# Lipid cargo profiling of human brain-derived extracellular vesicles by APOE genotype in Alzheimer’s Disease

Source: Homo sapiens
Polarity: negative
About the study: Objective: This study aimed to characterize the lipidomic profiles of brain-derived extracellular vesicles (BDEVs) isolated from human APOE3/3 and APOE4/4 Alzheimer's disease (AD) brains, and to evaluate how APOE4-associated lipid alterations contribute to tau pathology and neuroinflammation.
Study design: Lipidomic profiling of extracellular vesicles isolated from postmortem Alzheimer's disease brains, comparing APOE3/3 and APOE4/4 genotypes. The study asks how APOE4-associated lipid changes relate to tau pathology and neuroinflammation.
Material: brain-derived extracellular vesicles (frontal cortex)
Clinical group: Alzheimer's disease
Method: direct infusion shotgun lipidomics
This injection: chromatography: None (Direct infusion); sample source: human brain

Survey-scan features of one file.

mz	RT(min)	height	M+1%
913.583	3.42	1.1e5	-
859.534	3.42	1.0e5	-
788.546	3.79	6.7e6	46
886.554	3.79	2.6e6	27
834.530	3.79	2.1e6	71
786.530	3.79	1.8e6	47
810.530	3.79	8.5e5	42
857.519	3.79	7.2e5	-
747.519	3.79	6.9e5	-
760.514	3.79	6.4e5	-
838.561	3.79	6.3e5	45
814.562	3.79	6.0e5	55
883.535	3.79	5.9e5	-
904.620	3.79	4.3e5	-
701.514	3.79	4.1e5	42
812.547	3.79	4.0e5	44
777.566	3.79	3.6e5	-
907.639	3.79	3.6e5	21
773.535	3.79	3.4e5	54
842.593	3.79	2.9e5	54
823.583	3.79	2.8e5	-
863.567	3.79	2.5e5	-
824.546	3.79	2.5e5	59
712.487	3.79	2.4e5	-
793.536	3.79	2.4e5	-
724.487	3.79	2.3e5	-
800.546	3.79	2.1e5	62
848.545	3.79	2.1e5	-
861.551	3.79	2.0e5	-
725.997	3.79	2.0e5	102
817.581	3.79	2.0e5	-
711.480	3.79	1.8e5	-
931.521	3.79	1.6e5	59
699.498	3.79	1.5e5	31
893.623	3.79	1.4e5	26
802.562	3.79	1.4e5	-
933.537	3.79	1.3e5	48
745.504	3.79	1.3e5	-
771.519	3.79	1.3e5	-
699.479	3.79	1.3e5	-
738.505	3.79	1.2e5	-
806.533	3.79	1.2e5	-
802.519	3.79	1.2e5	-
723.480	3.79	1.2e5	-
640.348	3.79	1.2e5	-
833.520	3.79	1.1e5	-
776.554	3.79	1.1e5	-
917.542	3.79	1.1e5	-
673.482	3.79	1.1e5	51
933.655	3.79	1.1e5	58
904.656	3.79	1.1e5	58
747.499	3.79	1.1e5	36
737.495	3.79	1.0e5	-
852.507	3.87	1.4e5	-
791.558	3.92	1.1e5	-
